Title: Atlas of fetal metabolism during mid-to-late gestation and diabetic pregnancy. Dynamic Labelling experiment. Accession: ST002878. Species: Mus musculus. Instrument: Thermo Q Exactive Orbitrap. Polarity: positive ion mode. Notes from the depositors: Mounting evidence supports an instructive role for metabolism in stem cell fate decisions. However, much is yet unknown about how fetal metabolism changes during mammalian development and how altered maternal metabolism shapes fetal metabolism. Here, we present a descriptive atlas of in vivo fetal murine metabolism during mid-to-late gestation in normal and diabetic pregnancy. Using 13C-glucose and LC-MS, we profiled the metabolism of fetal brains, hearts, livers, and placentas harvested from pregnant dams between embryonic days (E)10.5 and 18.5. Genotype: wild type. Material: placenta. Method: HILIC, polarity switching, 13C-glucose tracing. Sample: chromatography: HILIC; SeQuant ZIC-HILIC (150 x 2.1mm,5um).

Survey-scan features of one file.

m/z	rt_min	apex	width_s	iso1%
381.8792	0.24	3.6e3	33	-
145.9852	0.29	3.2e3	34	-
199.1074	0.29	2.7e3	13	-
229.1067	0.29	2.3e3	40	-
112.0759	0.35	8.3e3	13	-
486.2796	0.35	2.6e3	23	-
215.1019	0.35	2.2e3	30	-
154.0529	0.41	2.7e3	40	-
615.9874	0.46	2.9e3	30	-
212.0771	0.51	5.1e3	23	-
503.1215	0.51	3.7e3	43	-
184.0966	0.51	2.7e3	23	-
198.1485	0.51	2.5e3	43	-
150.0911	0.57	2.7e3	17	-
112.0759	0.63	8.2e3	17	-
380.8674	0.63	3.4e3	43	-
134.0711	0.63	2.7e3	40	-
170.0810	0.63	2.5e3	33	-
224.0913	0.63	2.2e3	23	-
280.2627	0.68	2.5e3	70	-
181.0856	0.68	2.4e3	47	-
364.8645	0.68	2.1e3	27	-
322.9092	0.74	7.1e3	90	-
308.1957	0.74	3.9e3	53	-
137.0707	0.74	3.1e3	40	-
82.9453	0.74	2.2e3	27	-
328.2009	0.74	2.0e3	27	-
112.1224	0.80	3.4e3	53	-
187.0961	0.80	3.2e3	50	-
227.0907	0.80	2.5e3	16	-
280.1615	0.80	2.1e3	17	-
80.9483	0.85	4.7e3	50	-
139.0863	0.85	2.8e3	33	-
216.1224	0.85	2.8e3	27	-
218.1017	0.85	2.3e3	46	-
292.0347	0.90	1.6e4	63	-
294.0318	0.90	5.8e3	63	-
236.0806	0.90	3.6e3	30	-
271.2258	0.90	3.2e3	43	-
195.1126	0.90	3.2e3	23	-
211.0962	0.90	2.9e3	23	-
145.0970	0.90	2.7e3	43	-
438.3774	0.90	2.6e3	43	-
331.0011	0.90	2.5e3	23	-
176.1067	0.90	2.1e3	37	-
100.0760	0.96	4.6e4	20	6
112.0760	0.96	8.6e3	20	-
446.1665	0.96	3.5e3	46	-
392.2860	0.96	3.3e3	53	-
168.1017	0.96	2.5e3	36	-
211.1075	0.96	2.4e3	37	-
382.1993	0.96	2.1e3	30	-
112.1084	1.01	4.8e4	108	8
144.9819	1.01	4.6e4	17	-
214.1069	1.01	2.6e3	30	-
433.0411	1.01	2.6e3	60	-
415.0124	1.01	2.6e3	63	-
460.0340	1.01	2.5e3	20	-
186.1486	1.01	2.5e3	43	-
137.0247	1.07	3.2e3	70	-
318.1537	1.07	2.2e3	23	-
143.1540	1.13	1.1e4	46	-
112.0993	1.13	5.0e3	36	-
486.2792	1.13	3.8e3	33	-
112.1259	1.18	4.4e3	23	-
101.1077	1.18	2.9e3	66	-
90.0917	1.24	4.9e4	37	-
277.0941	1.24	3.6e3	83	-
202.1070	1.24	3.2e3	20	-
141.1384	1.24	3.0e3	53	-
187.2246	1.24	2.7e3	43	-
299.2572	1.24	2.5e3	27	-
212.1112	1.29	6.7e3	47	-
395.9185	1.29	3.4e3	50	-
232.0399	1.29	3.1e3	27	-
179.1063	1.29	2.3e3	20	-
112.1089	1.35	3.6e4	46	-
171.1201	1.35	4.0e3	30	-
400.8859	1.35	3.8e3	57	-
316.1873	1.35	3.1e3	57	-
120.0555	1.35	3.0e3	23	-
114.1126	1.35	2.6e3	23	-
256.0582	1.40	3.8e3	53	-
99.0919	1.40	3.7e3	40	-
242.2220	1.40	3.1e3	36	-
224.0913	1.40	2.2e3	20	-
106.0653	1.40	2.2e3	33	-
252.0245	1.46	4.6e3	27	-
344.8907	1.46	3.2e3	27	-
81.0175	1.57	1.9e4	63	-
485.2889	1.72	7.8e4	9	-
756.5508	1.72	6.5e4	19	-
780.5507	1.72	5.2e4	16	-
243.1954	1.72	4.8e4	19	-
219.1739	1.72	2.4e4	35	-
338.3408	1.77	9.7e4	19	-
119.0855	1.77	9.3e4	25	-
181.1583	1.77	8.8e4	12	-
188.1278	1.77	8.3e4	12	-
167.1428	1.77	8.2e4	12	-
